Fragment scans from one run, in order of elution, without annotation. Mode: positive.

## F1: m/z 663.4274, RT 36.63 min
m/z:
52.0773,57.0079,59.0498,76.8928,76.9069,90.9771,99.0994,284.1144,663.4250
height:
2,2,4,2,3,2,3,2,100

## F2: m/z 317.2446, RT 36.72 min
m/z:
90.9770,123.1167,158.9626,176.9380,178.8670,226.8426,240.8668,255.2176,256.2266,257.2320,258.8768,259.8777,270.8333,284.8556,288.8427,302.8664,303.8687,317.2434
height:
10,2,2,3,6,7,15,2,39,2,100,10,2,24,35,88,11,2

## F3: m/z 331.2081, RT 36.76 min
m/z:
98.9844,174.9921,176.9890,178.8655,240.8660,258.8768,259.8776,268.2628,269.2663,270.2692,284.8556,302.8663,303.8673,331.2084
height:
24,1,2,1,4,19,2,13,90,12,6,24,3,100

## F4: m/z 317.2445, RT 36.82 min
m/z:
90.9769,172.9421,176.9380,178.8657,226.8421,240.8660,255.2143,256.2264,257.2302,258.8766,259.8769,270.8318,284.8558,285.8573,288.8424,302.8662,303.8666,304.8651
height:
6,4,2,8,6,16,3,34,3,100,9,3,21,3,36,83,9,3

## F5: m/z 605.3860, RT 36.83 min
m/z:
89.0602,90.9765,112.9576,121.1243,130.9673,210.9241,364.7780,367.1571,369.1759,370.8964,375.1989,605.3873
height:
1,1,4,1,1,6,2,1,2,1,2,100

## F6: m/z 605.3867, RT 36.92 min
m/z:
57.0705,75.0712,82.9448,90.9769,109.1017,112.9579,125.0038,130.9678,146.0859,199.0952,210.9245,271.9378,311.2541,344.0217,352.7852,605.3865
height:
1,1,1,2,1,2,1,1,1,1,3,1,2,1,2,100

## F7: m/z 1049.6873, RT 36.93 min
m/z:
90.9775,281.0369,452.0570,795.4636,1049.6876
height:
1,1,1,11,100

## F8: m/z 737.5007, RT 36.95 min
m/z:
59.0498,90.9770,113.0156,275.1011,312.7411,408.0102,474.3000,657.4860,707.4504,737.5021
height:
2,3,2,2,2,2,2,2,3,100

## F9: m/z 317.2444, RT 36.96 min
m/z:
90.9771,135.1169,172.9422,176.9376,178.8657,222.8560,226.8425,238.2159,240.8665,244.8527,256.2265,258.8767,259.8770,270.8312,284.8557,288.8425,302.8662,303.8678
height:
8,2,2,2,10,2,6,2,18,2,36,100,8,2,26,37,88,9

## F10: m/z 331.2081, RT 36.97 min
m/z:
98.9844,176.9888,178.8656,240.8661,258.8769,259.8771,268.2630,269.2664,270.2697,284.8556,302.8664,303.8669,331.2084
height:
18,2,1,2,17,1,12,85,12,5,22,3,100

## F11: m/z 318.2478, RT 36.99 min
m/z:
69.0704,135.1166,180.8638,228.8386,242.8634,246.8505,256.2267,257.2297,258.8778,259.8771,260.8743,272.8293,285.8564,286.8537,290.8396,303.8665,304.8641,315.1285
height:
5,6,5,16,9,7,40,11,6,19,76,8,5,19,100,16,68,5

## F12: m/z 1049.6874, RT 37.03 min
m/z:
90.9771,681.4294,795.4637,796.4711,1049.6876
height:
1,1,12,2,100

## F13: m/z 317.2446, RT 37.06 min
m/z:
67.0627,90.9771,172.9423,178.8656,208.8323,226.8414,240.8663,255.2147,256.2268,257.2312,258.8768,259.8770,270.8332,284.8557,285.8593,288.8426,302.8664,303.8679
height:
6,6,4,10,3,5,16,3,34,3,100,8,3,23,3,36,82,9

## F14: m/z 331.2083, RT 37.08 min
m/z:
98.9845,176.9885,178.8658,240.8658,258.8770,259.8760,268.2632,269.2665,270.2696,284.8560,302.8666,303.8665,331.2086
height:
21,2,1,4,20,2,15,91,13,7,24,2,100

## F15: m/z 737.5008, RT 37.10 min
m/z:
59.0499,67.0529,67.0567,89.0600,90.0728,90.9771,513.1309,737.5010
height:
3,5,16,3,2,5,3,100

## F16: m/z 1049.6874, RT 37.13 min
m/z:
681.4345,795.4639,796.4612,1049.6875
height:
2,12,2,100

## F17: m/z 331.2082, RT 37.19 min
m/z:
67.0660,98.9844,172.9421,176.9892,178.8649,240.8666,258.8768,259.8774,268.2630,269.2664,270.2696,284.8558,302.8665,303.8671,331.2084
height:
1,20,1,2,2,3,21,2,13,87,13,7,23,2,100

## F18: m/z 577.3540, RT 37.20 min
m/z:
71.9123,90.9770,104.1069,136.9247,167.0561,184.0728,263.9606,272.8739,355.0681,400.1554,497.2786,505.3323,531.2457,577.3509
height:
2,3,3,2,2,3,2,2,2,2,4,3,3,100

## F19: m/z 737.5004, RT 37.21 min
m/z:
59.0500,75.9442,82.0573,90.9769,140.9989,201.1551,336.2101,413.2308,442.8390,552.3829,596.7775,601.2834,605.2064,737.5004
height:
3,2,2,3,2,2,2,2,2,2,2,2,2,100

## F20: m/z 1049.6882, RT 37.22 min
m/z:
681.4338,795.4639,796.4672,1049.6877
height:
1,11,2,100

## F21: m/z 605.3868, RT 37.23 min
m/z:
67.0585,87.0162,89.0602,90.9769,95.0865,293.1456,356.8245,533.3558,605.3876
height:
11,1,1,3,1,2,1,1,100

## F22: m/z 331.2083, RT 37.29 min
m/z:
67.0619,98.9845,100.9886,174.9923,176.9887,178.8663,240.8659,258.8767,259.8763,268.2630,269.2665,270.2695,284.8558,302.8667,303.8669,331.2085
height:
2,21,1,1,2,1,4,22,2,13,90,13,7,23,2,100

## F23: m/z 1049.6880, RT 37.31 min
m/z:
681.4356,795.4644,796.4606,1049.6880
height:
1,11,2,100

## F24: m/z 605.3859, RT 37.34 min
m/z:
59.0498,90.9770,95.9735,112.9574,413.7667,605.3874
height:
1,4,1,1,1,100

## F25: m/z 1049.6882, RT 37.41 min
m/z:
681.4355,795.4634,796.4661,1049.6876
height:
1,11,2,100

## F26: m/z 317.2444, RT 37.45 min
m/z:
90.9771,174.9388,176.9375,178.8660,226.8420,238.2166,240.8663,244.8537,256.2268,257.2291,258.8769,259.8778,270.8317,284.8560,285.8569,288.8426,302.8666,303.8673
height:
6,3,4,9,7,3,15,3,35,3,100,8,3,20,3,42,82,10

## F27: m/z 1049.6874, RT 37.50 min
m/z:
681.4420,793.4532,795.4636,796.4642,1049.6882
height:
1,1,11,2,100

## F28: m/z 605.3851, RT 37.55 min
m/z:
58.9671,59.0496,66.9653,90.9769,121.9376,131.1754,157.0993,194.9654,605.3876
height:
1,3,14,3,1,1,1,2,100

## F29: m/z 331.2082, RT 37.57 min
m/z:
67.0634,98.9845,176.9890,178.8658,240.8663,258.8768,259.8771,268.2633,269.2665,270.2696,284.8557,302.8667,303.8669,331.2086
height:
1,17,2,1,3,17,1,12,82,11,5,20,2,100

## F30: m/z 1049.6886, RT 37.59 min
m/z:
90.9774,488.3120,681.4394,795.4621,796.4539,1049.6875
height:
1,1,1,12,1,100

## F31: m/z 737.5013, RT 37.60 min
m/z:
59.0499,62.0329,71.8820,90.9776,553.8278,728.4795,737.5018
height:
3,2,2,2,2,3,100

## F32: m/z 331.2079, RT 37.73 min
m/z:
98.9844,176.9887,178.8660,240.8663,258.8767,259.8782,268.2629,269.2663,270.2694,284.8558,302.8665,303.8666,331.2083
height:
18,1,1,3,17,1,14,85,12,5,20,1,100

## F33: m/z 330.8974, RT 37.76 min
m/z:
98.9845,176.9891,178.8663,240.8661,257.8805,258.8770,268.2632,269.2664,270.2696,284.8561,301.8699,302.8666,303.8680
height:
16,1,1,3,2,16,15,100,10,5,2,18,1

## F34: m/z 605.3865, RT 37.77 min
m/z:
59.0498,60.0634,84.1093,90.9770,94.9755,101.8627,266.1609,272.8751,605.3869
height:
2,1,1,2,1,2,1,1,100

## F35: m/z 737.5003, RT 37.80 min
m/z:
74.9158,78.0335,90.9773,155.0129,258.2976,371.2173,524.0968,634.5662,634.6661,737.5020
height:
2,2,2,2,2,2,2,2,2,100

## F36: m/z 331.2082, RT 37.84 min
m/z:
98.9844,176.9888,178.8658,240.8658,258.8767,259.8773,268.2631,269.2664,270.2697,284.8558,302.8665,303.8684,331.2084
height:
21,2,2,3,19,2,14,94,12,6,23,2,100

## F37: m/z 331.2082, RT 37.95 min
m/z:
66.9657,98.9845,174.9919,176.9891,178.8658,240.8663,258.8768,259.8779,268.2630,269.2664,270.2694,284.8558,302.8667,303.8672,331.2084
height:
1,17,1,1,1,4,18,2,12,81,13,6,21,2,100

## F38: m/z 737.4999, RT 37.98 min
m/z:
90.9772,214.9599,234.8508,737.5024
height:
8,2,2,100

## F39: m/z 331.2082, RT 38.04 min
m/z:
98.9845,176.9888,178.8664,240.8662,258.8766,259.8762,268.2631,269.2664,270.2698,284.8556,302.8664,303.8662,331.2084
height:
18,1,2,3,19,2,13,84,13,6,23,2,100

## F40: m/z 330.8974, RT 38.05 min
m/z:
98.9845,176.9892,178.8657,240.8664,257.8795,258.8769,268.2630,269.2664,270.2693,284.8556,301.8708,302.8664,303.8666
height:
17,1,1,2,2,15,15,100,9,5,2,18,1

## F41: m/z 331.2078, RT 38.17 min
m/z:
67.0627,98.9844,174.9918,176.9887,178.8646,240.8655,258.8767,259.8769,268.2631,269.2664,270.2694,284.8556,302.8663,303.8663,331.2084
height:
1,20,1,2,1,3,17,1,14,87,13,6,22,2,100

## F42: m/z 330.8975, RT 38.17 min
m/z:
98.9844,176.9891,178.8655,240.8664,257.8787,258.8766,268.2630,269.2663,270.2694,284.8555,301.8690,302.8663,303.8684
height:
17,1,1,2,2,14,14,100,10,4,2,18,1

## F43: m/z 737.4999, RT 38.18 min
m/z:
79.9732,84.8913,90.9773,199.2138,230.0827,238.9678,301.1183,315.7925,326.0989,660.0522,731.5675,737.5021
height:
2,2,8,2,2,2,2,2,2,3,2,100

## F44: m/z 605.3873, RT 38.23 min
m/z:
59.0496,74.9169,89.0596,90.9768,118.1173,169.9283,223.2442,230.8595,347.1668,366.7783,470.2148,501.0110,525.3049,605.3866
height:
1,1,1,2,1,1,1,1,1,1,1,1,2,100

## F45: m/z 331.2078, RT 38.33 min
m/z:
98.9844,176.9889,178.8658,240.8660,258.8768,259.8776,268.2630,269.2664,270.2696,284.8553,285.8563,302.8663,303.8671,331.2085
height:
19,1,1,4,18,2,13,87,13,5,1,22,2,100

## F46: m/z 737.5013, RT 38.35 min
m/z:
59.0496,66.8930,90.9768,737.5012
height:
3,19,4,100

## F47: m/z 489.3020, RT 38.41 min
m/z:
57.0706,176.9918,265.0631,270.8763,321.1242,322.1263,336.8029,340.7971,362.7799,364.7803,377.1870,378.1909,409.2265,433.2494,445.2678,446.2689,447.2803,489.2999
height:
3,2,4,2,23,2,4,2,2,1,61,6,5,6,4,2,2,100

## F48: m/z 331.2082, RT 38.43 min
m/z:
98.9845,174.9916,176.9891,178.8662,240.8664,258.8768,259.8776,268.2630,269.2664,270.2695,284.8557,302.8665,303.8659,331.2086
height:
19,1,2,1,3,17,1,12,86,13,6,22,2,100

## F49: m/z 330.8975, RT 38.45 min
m/z:
98.9845,176.9891,240.8660,257.8798,258.8768,268.2630,269.2664,270.2696,284.8562,301.8695,302.8666,303.8665
height:
17,1,3,2,15,15,100,9,5,2,18,1

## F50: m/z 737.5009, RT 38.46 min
m/z:
59.0500,90.9771,95.9220,98.9468,376.3175,700.7924,737.5010
height:
2,8,2,2,2,2,100

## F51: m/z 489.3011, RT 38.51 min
m/z:
66.9521,176.9914,272.8727,321.1247,334.8043,336.8027,340.7959,362.7798,364.7774,366.7757,377.1870,378.1879,409.2297,433.2472,445.2702,446.2673,447.2818,489.2993
height:
3,2,2,8,2,4,2,3,2,2,19,2,6,2,4,2,3,100

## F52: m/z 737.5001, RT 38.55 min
m/z:
59.0499,66.9225,66.9264,90.9772,160.9659,268.2162,603.3499,737.5012
height:
4,3,13,3,2,2,2,100

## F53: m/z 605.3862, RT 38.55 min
m/z:
80.9480,81.0704,90.9768,133.9496,167.8325,206.9785,296.7263,483.7798,541.0209,605.3862
height:
1,1,3,1,1,1,1,1,1,100

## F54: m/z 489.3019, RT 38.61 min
m/z:
90.9766,176.9912,321.1237,334.8044,336.8033,338.7990,340.7947,360.7837,362.7792,364.7776,366.7765,377.1872,378.1867,409.2280,445.2696,446.2685,447.2815,489.2994
height:
2,3,5,2,4,2,1,1,3,1,1,12,2,5,4,1,2,100

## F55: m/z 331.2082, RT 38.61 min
m/z:
98.9845,174.9922,176.9892,178.8661,240.8664,258.8769,259.8774,268.2632,269.2665,270.2697,284.8558,302.8665,303.8663,331.2086
height:
19,1,1,1,4,23,2,15,95,13,7,25,3,100

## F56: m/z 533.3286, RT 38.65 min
m/z:
57.0707,90.9771,95.0857,334.8056,336.8041,338.8009,345.1754,346.1779,360.7860,362.7830,364.7802,393.3364,409.2274,453.2549,472.1919,487.3223,519.1257,533.3231
height:
2,8,2,4,8,14,19,4,3,8,16,8,3,12,3,3,3,100

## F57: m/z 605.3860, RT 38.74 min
m/z:
50.0745,90.9769,150.9338,168.0523,319.1425,362.7797,473.7708,525.3081,605.3872
height:
1,5,1,1,2,1,1,2,100

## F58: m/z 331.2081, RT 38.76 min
m/z:
98.9845,176.9895,178.8656,240.8657,258.8767,259.8779,268.2631,269.2664,270.2694,284.8560,302.8665,303.8677,331.2085
height:
17,2,1,3,17,1,13,85,13,7,21,2,100

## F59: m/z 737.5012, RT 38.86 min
m/z:
59.0498,59.8898,90.9773,95.0042,98.0851,175.8691,233.1578,311.7041,345.1769,599.0530,601.0492,613.5691,650.2184,650.4132,737.5015
height:
3,1,3,2,2,2,2,2,3,3,3,2,2,2,100

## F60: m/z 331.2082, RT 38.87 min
m/z:
98.9845,174.9919,176.9881,178.8657,240.8657,258.8768,259.8783,268.2631,269.2663,270.2694,284.8557,302.8665,303.8664,331.2084
height:
18,1,1,1,3,19,1,13,86,12,5,20,2,100

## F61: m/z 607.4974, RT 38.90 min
m/z:
57.0704,59.0498,89.0599,90.9772,95.0856,119.8621,246.0705,321.1432,323.2241,341.2353,342.2386,359.2460,360.2509,542.9410,594.4091
height:
2,11,4,9,2,2,2,3,24,100,9,61,8,2,2

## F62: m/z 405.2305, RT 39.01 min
m/z:
57.0704,66.8933,71.0859,84.9601,102.9704,120.9809,254.8808,256.8784,300.8681,325.2703,336.8036,345.2086,347.2249,359.2254,361.1357,362.2818,363.2787,405.2310
height:
1,1,1,30,7,4,1,1,1,1,1,2,1,1,1,3,2,100

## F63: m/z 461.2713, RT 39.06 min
m/z:
57.0704,89.0599,90.9769,95.0856,158.0166,159.0129,172.0325,173.0286,287.1464,341.2343,345.1850,359.0274,359.2456,371.2392,381.1959,389.2497,403.2260,461.2703
height:
1,2,3,1,2,27,1,24,2,2,1,2,1,4,1,4,1,100

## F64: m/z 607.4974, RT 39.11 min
m/z:
56.0535,59.0499,89.0604,90.9770,101.0599,211.2017,321.1390,323.2240,341.2358,342.2402,359.2462,360.2509,377.2549,579.0820
height:
1,7,3,6,2,2,2,22,100,10,57,2,2,2

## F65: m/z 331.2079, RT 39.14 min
m/z:
67.0937,98.9845,176.9889,178.8664,240.8665,258.8768,259.8773,268.2631,269.2665,270.2694,284.8560,302.8666,303.8669,331.2086
height:
2,17,1,1,3,17,1,14,93,11,5,19,2,100

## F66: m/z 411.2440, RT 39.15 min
m/z:
57.0707,69.0703,71.0861,81.0702,83.0860,95.0858,97.1013,109.1014,111.1169,265.2525,329.1801,343.1606,345.1762,346.1800,347.1936,363.1864,365.2065,383.2134
height:
5,3,4,3,3,4,4,3,3,3,4,20,100,10,8,17,3,7

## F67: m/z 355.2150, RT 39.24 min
m/z:
57.0706,69.0704,71.0861,73.0473,83.0860,84.9601,91.0578,102.9705,120.9809,207.9521,209.9516,262.2516,285.0088,321.1418,323.2234,341.2355,342.2389,355.2136
height:
6,4,4,3,3,100,9,24,9,3,3,5,5,5,22,93,8,30

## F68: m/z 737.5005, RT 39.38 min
m/z:
59.0498,60.9034,90.9771,102.0076,181.0665,345.1794,362.7823,599.0410,651.2120,737.5008
height:
2,2,5,2,2,2,2,2,2,100

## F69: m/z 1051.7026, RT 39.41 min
m/z:
90.9773,795.4608,796.4713,797.4796,1051.7019
height:
1,6,1,4,100

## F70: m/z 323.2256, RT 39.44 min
m/z:
59.0499,69.0705,81.0702,83.0858,95.0858,232.8345,250.8457,254.8819,256.8788,262.2137,263.2172,269.8918,276.8244,294.8353,295.8361,308.2428,321.1409,323.2242
height:
11,6,5,5,5,15,8,4,5,100,6,9,8,93,9,5,4,71

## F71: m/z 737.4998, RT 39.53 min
m/z:
59.0498,65.9666,89.0599,90.9769,113.0354,172.1754,195.0329,313.2766,345.1773,427.6619,443.2209,601.0448,670.5840,737.5020
height:
4,2,2,4,2,2,2,2,3,2,2,2,2,100

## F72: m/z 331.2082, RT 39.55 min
m/z:
98.9844,176.9890,178.8657,240.8653,258.8769,259.8765,268.2631,269.2664,270.2696,284.8558,302.8666,303.8663,331.2085
height:
19,2,1,3,19,2,13,82,12,6,23,2,100

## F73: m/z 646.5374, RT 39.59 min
m/z:
59.0498,87.0447,89.0604,90.9770,95.0861,106.0302,221.1530,262.2530,285.2421,289.2635,309.2027,310.2072,332.8825,360.3235,377.7404,431.2070,502.4892
height:
17,5,5,4,3,3,4,3,7,3,100,5,3,5,3,3,7

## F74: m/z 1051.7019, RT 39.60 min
m/z:
795.4627,796.4689,797.4789,1051.7018
height:
5,2,3,100

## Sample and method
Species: Bathymodiolus brooksi
Acquired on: Q Exactive
Preparation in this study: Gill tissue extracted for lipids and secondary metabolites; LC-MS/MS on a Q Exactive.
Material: gill tissue
Project: Bathymodiolus comp
Repository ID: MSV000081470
